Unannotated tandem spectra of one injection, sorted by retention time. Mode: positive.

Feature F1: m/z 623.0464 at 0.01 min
| mz | I(rel) |
| :--- | :--- |
| 289.9437 | 5 |
| 331.9543 | 8 |
| 351.9612 | 9 |
| 353.9554 | 6 |
| 393.9712 | 17 |
| 413.9764 | 11 |
| 415.9723 | 11 |
| 455.9886 | 19 |
| 457.9846 | 6 |
| 475.9944 | 19 |
| 477.9891 | 34 |
| 540.0062 | 100 |
| 541.0082 | 9 |
| 558.0173 | 36 |

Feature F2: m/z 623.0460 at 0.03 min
| mz | I(rel) |
| :--- | :--- |
| 331.9559 | 9 |
| 351.9627 | 8 |
| 353.9588 | 6 |
| 393.9718 | 18 |
| 413.9776 | 10 |
| 415.9736 | 14 |
| 455.9875 | 16 |
| 475.9932 | 19 |
| 477.9911 | 36 |
| 478.9914 | 6 |
| 540.0059 | 100 |
| 541.0098 | 13 |
| 558.0152 | 34 |

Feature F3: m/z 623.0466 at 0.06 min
| mz | I(rel) |
| :--- | :--- |
| 289.9422 | 5 |
| 291.9406 | 4 |
| 331.9538 | 11 |
| 351.9599 | 5 |
| 393.9696 | 20 |
| 395.9638 | 5 |
| 413.9757 | 13 |
| 415.9736 | 11 |
| 455.9878 | 18 |
| 457.9843 | 5 |
| 475.9931 | 21 |
| 477.9896 | 41 |
| 478.9952 | 5 |
| 540.0065 | 100 |
| 541.0119 | 13 |
| 558.0159 | 32 |

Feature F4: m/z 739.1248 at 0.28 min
| mz | I(rel) |
| :--- | :--- |
| 100.0751 | 10 |
| 101.0594 | 27 |
| 116.0707 | 6 |
| 118.0860 | 100 |
| 119.0893 | 7 |
| 423.1501 | 4 |
| 622.0269 | 56 |
| 623.0374 | 8 |

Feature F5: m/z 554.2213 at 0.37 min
| mz | I(rel) |
| :--- | :--- |
| 85.0285 | 19 |
| 97.0292 | 53 |
| 98.0317 | 4 |
| 99.0437 | 4 |
| 101.0594 | 2 |
| 103.0391 | 9 |
| 108.0446 | 3 |
| 109.0289 | 3 |
| 113.0594 | 5 |
| 117.0551 | 9 |
| 127.0384 | 15 |
| 127.0760 | 7 |
| 136.0393 | 13 |
| 141.0559 | 3 |
| 143.0704 | 100 |
| 144.0753 | 6 |
| 145.0497 | 9 |
| 154.0507 | 37 |
| 155.0551 | 5 |
| 167.0716 | 5 |
| 173.0802 | 6 |
| 185.0811 | 19 |
| 186.0864 | 2 |
| 203.0912 | 38 |
| 204.0950 | 3 |
| 221.1020 | 4 |

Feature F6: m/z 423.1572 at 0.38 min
| mz | I(rel) |
| :--- | :--- |
| 136.0392 | 36 |
| 154.0511 | 32 |
| 303.1076 | 29 |
| 363.1263 | 76 |
| 364.1245 | 18 |
| 405.1378 | 100 |

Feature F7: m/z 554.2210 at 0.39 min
| mz | I(rel) |
| :--- | :--- |
| 81.0328 | 4 |
| 85.0275 | 14 |
| 97.0287 | 51 |
| 98.0308 | 4 |
| 101.0597 | 3 |
| 103.0384 | 7 |
| 113.0600 | 3 |
| 117.0543 | 8 |
| 127.0387 | 12 |
| 127.0750 | 12 |
| 136.0399 | 12 |
| 139.0747 | 3 |
| 143.0705 | 100 |
| 144.0732 | 8 |
| 145.0484 | 13 |
| 154.0491 | 20 |
| 167.0709 | 6 |
| 173.0809 | 9 |
| 185.0811 | 19 |
| 186.0854 | 3 |
| 203.0917 | 43 |
| 204.0966 | 4 |
| 221.1019 | 9 |
| 337.0841 | 3 |

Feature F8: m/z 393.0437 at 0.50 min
| mz | I(rel) |
| :--- | :--- |
| 110.9743 | 8 |
| 128.9871 | 3 |
| 138.9703 | 15 |
| 156.9809 | 100 |
| 157.9822 | 3 |
| 174.9915 | 85 |
| 175.9948 | 4 |
| 193.0023 | 51 |
| 211.0126 | 7 |
| 256.9972 | 2 |
| 275.0088 | 14 |
| 293.0180 | 4 |

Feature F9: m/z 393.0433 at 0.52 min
| mz | I(rel) |
| :--- | :--- |
| 128.9842 | 5 |
| 138.9711 | 18 |
| 156.9811 | 94 |
| 174.9920 | 100 |
| 193.0033 | 70 |
| 194.0030 | 5 |
| 211.0103 | 5 |
| 275.0090 | 11 |
| 293.0155 | 5 |

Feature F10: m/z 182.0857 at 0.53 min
| mz | I(rel) |
| :--- | :--- |
| 65.0372 | 8 |
| 77.0396 | 14 |
| 91.0542 | 100 |
| 92.0590 | 7 |
| 94.0436 | 3 |
| 95.0495 | 28 |
| 105.0454 | 5 |
| 107.0492 | 29 |
| 117.0570 | 4 |
| 118.0652 | 4 |
| 119.0490 | 20 |
| 120.0552 | 3 |
| 123.0431 | 10 |
| 135.0687 | 3 |
| 136.0756 | 11 |

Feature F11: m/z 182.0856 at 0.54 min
| mz | I(rel) |
| :--- | :--- |
| 56.9425 | 3 |
| 65.0388 | 6 |
| 77.0385 | 12 |
| 91.0544 | 100 |
| 92.0578 | 5 |
| 94.0405 | 3 |
| 95.0495 | 24 |
| 105.0442 | 6 |
| 107.0489 | 26 |
| 117.0563 | 2 |
| 118.0642 | 4 |
| 119.0492 | 20 |
| 120.0554 | 2 |
| 123.0431 | 13 |
| 136.0756 | 7 |

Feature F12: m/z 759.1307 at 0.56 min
| mz | I(rel) |
| :--- | :--- |
| 121.0652 | 36 |
| 122.0685 | 3 |
| 138.0910 | 20 |
| 139.0952 | 3 |
| 622.0290 | 100 |
| 623.0281 | 12 |

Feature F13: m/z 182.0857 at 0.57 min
| mz | I(rel) |
| :--- | :--- |
| 56.9426 | 2 |
| 65.0393 | 9 |
| 77.0389 | 16 |
| 91.0544 | 100 |
| 92.0570 | 7 |
| 95.0490 | 30 |
| 97.9682 | 2 |
| 105.0448 | 7 |
| 107.0493 | 28 |
| 109.0649 | 3 |
| 117.0579 | 3 |
| 119.0494 | 18 |
| 120.0532 | 3 |
| 123.0443 | 8 |
| 136.0762 | 10 |

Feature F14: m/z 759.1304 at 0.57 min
| mz | I(rel) |
| :--- | :--- |
| 121.0650 | 31 |
| 122.0681 | 3 |
| 138.0913 | 20 |
| 622.0291 | 100 |
| 623.0327 | 14 |
| 624.0356 | 3 |

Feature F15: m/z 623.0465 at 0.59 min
| mz | I(rel) |
| :--- | :--- |
| 269.9407 | 5 |
| 289.9439 | 5 |
| 331.9561 | 6 |
| 351.9585 | 5 |
| 353.9550 | 5 |
| 393.9706 | 16 |
| 395.9675 | 5 |
| 413.9774 | 10 |
| 415.9736 | 13 |
| 455.9904 | 15 |
| 457.9842 | 6 |
| 475.9940 | 20 |
| 477.9905 | 36 |
| 478.9944 | 6 |
| 540.0068 | 100 |
| 541.0074 | 12 |
| 558.0178 | 32 |
| 559.0197 | 6 |

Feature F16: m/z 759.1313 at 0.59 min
| mz | I(rel) |
| :--- | :--- |
| 121.0653 | 36 |
| 122.0681 | 4 |
| 138.0915 | 20 |
| 139.0951 | 3 |
| 622.0286 | 100 |
| 623.0328 | 14 |
| 624.0346 | 3 |

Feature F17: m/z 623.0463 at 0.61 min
| mz | I(rel) |
| :--- | :--- |
| 331.9533 | 7 |
| 351.9619 | 4 |
| 353.9584 | 5 |
| 373.9625 | 4 |
| 393.9712 | 17 |
| 413.9778 | 9 |
| 415.9731 | 12 |
| 455.9868 | 15 |
| 457.9876 | 6 |
| 475.9934 | 18 |
| 477.9900 | 37 |
| 540.0054 | 100 |
| 541.0090 | 12 |
| 558.0167 | 34 |

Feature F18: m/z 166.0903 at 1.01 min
| mz | I(rel) |
| :--- | :--- |
| 77.0388 | 29 |
| 79.0542 | 4 |
| 81.0346 | 3 |
| 84.9596 | 8 |
| 91.0544 | 24 |
| 93.0708 | 6 |
| 95.0488 | 9 |
| 102.0472 | 6 |
| 103.0542 | 100 |
| 104.0575 | 8 |
| 105.0448 | 10 |
| 118.0661 | 5 |
| 120.0809 | 46 |
| 121.0833 | 4 |

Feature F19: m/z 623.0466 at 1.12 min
| mz | I(rel) |
| :--- | :--- |
| 289.9430 | 6 |
| 331.9544 | 10 |
| 351.9590 | 8 |
| 393.9715 | 15 |
| 413.9747 | 14 |
| 415.9730 | 13 |
| 455.9888 | 15 |
| 457.9835 | 5 |
| 475.9935 | 21 |
| 477.9881 | 41 |
| 478.9865 | 6 |
| 540.0049 | 100 |
| 541.0078 | 11 |
| 558.0177 | 32 |

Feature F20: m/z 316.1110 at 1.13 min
| mz | I(rel) |
| :--- | :--- |
| 69.0340 | 8 |
| 85.0285 | 27 |
| 95.0398 | 6 |
| 108.0430 | 30 |
| 110.0625 | 13 |
| 136.0396 | 100 |
| 148.0419 | 5 |
| 154.0488 | 22 |
| 158.9273 | 7 |
| 178.0485 | 7 |
| 298.8488 | 6 |

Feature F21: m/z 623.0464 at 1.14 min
| mz | I(rel) |
| :--- | :--- |
| 331.9534 | 9 |
| 351.9593 | 7 |
| 353.9555 | 5 |
| 393.9709 | 18 |
| 413.9788 | 12 |
| 415.9706 | 15 |
| 455.9867 | 19 |
| 457.9852 | 6 |
| 475.9937 | 19 |
| 477.9887 | 34 |
| 540.0070 | 100 |
| 541.0112 | 14 |
| 558.0200 | 29 |
| 559.0250 | 5 |

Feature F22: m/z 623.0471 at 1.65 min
| mz | I(rel) |
| :--- | :--- |
| 291.9395 | 5 |
| 331.9535 | 11 |
| 351.9572 | 7 |
| 353.9568 | 6 |
| 393.9683 | 16 |
| 413.9749 | 12 |
| 415.9722 | 12 |
| 455.9877 | 18 |
| 457.9833 | 5 |
| 475.9935 | 19 |
| 477.9875 | 43 |
| 478.9880 | 5 |
| 540.0060 | 100 |
| 541.0109 | 13 |
| 558.0164 | 29 |

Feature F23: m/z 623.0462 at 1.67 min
| mz | I(rel) |
| :--- | :--- |
| 289.9431 | 5 |
| 331.9544 | 10 |
| 351.9624 | 7 |
| 353.9567 | 5 |
| 393.9725 | 16 |
| 413.9764 | 12 |
| 415.9738 | 12 |
| 455.9900 | 17 |
| 457.9827 | 5 |
| 475.9931 | 23 |
| 477.9893 | 38 |
| 540.0060 | 100 |
| 541.0063 | 16 |
| 558.0173 | 26 |
| 559.0189 | 5 |

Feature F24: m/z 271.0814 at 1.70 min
| mz | I(rel) |
| :--- | :--- |
| 96.0442 | 18 |
| 112.0215 | 7 |
| 121.0099 | 4 |
| 133.0535 | 3 |
| 140.0169 | 100 |
| 141.0179 | 9 |
| 142.0150 | 7 |
| 147.0495 | 2 |
| 149.0053 | 7 |
| 156.9820 | 2 |
| 166.0325 | 17 |
| 182.0273 | 2 |
| 208.0464 | 4 |

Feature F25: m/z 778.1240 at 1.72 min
| mz | I(rel) |
| :--- | :--- |
| 97.0280 | 6 |
| 127.0404 | 4 |
| 129.0578 | 2 |
| 143.0709 | 13 |
| 157.0479 | 6 |
| 157.0841 | 100 |
| 158.0862 | 8 |
| 159.0641 | 3 |
| 159.0880 | 2 |
| 203.0904 | 9 |
| 221.1025 | 16 |
| 597.7032 | 2 |
| 622.0301 | 5 |
| 644.0128 | 11 |
| 645.0192 | 4 |

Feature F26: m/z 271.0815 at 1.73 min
| mz | I(rel) |
| :--- | :--- |
| 96.0445 | 15 |
| 112.0218 | 4 |
| 140.0166 | 100 |
| 141.0194 | 7 |
| 142.0127 | 4 |
| 149.0060 | 4 |
| 166.0322 | 15 |

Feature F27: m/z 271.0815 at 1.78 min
| mz | I(rel) |
| :--- | :--- |
| 96.0447 | 16 |
| 112.0219 | 5 |
| 140.0166 | 100 |
| 141.0198 | 8 |
| 142.0123 | 4 |
| 149.0053 | 5 |
| 166.0322 | 14 |
| 208.0428 | 2 |

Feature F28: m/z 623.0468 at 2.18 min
| mz | I(rel) |
| :--- | :--- |
| 269.9369 | 4 |
| 289.9403 | 4 |
| 291.9368 | 4 |
| 331.9549 | 7 |
| 351.9583 | 6 |
| 393.9728 | 17 |
| 413.9754 | 13 |
| 415.9731 | 12 |
| 455.9879 | 17 |
| 457.9832 | 7 |
| 475.9961 | 19 |
| 477.9905 | 36 |
| 540.0056 | 100 |
| 541.0100 | 10 |
| 558.0159 | 34 |

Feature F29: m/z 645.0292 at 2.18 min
| mz | I(rel) |
| :--- | :--- |
| 643.2385 | 100 |

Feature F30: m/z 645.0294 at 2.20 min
| mz | I(rel) |
| :--- | :--- |
| 463.1725 | 3 |
| 583.2379 | 4 |
| 584.2316 | 3 |
| 602.0151 | 5 |
| 643.2428 | 100 |

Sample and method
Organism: Homo sapiens
Mass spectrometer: maXis
Preparation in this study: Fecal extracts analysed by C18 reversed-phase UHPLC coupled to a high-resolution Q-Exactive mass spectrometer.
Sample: clinical group: ulcerative colitis; material: feces
Title: IBD Severity Part 2 Human Samples
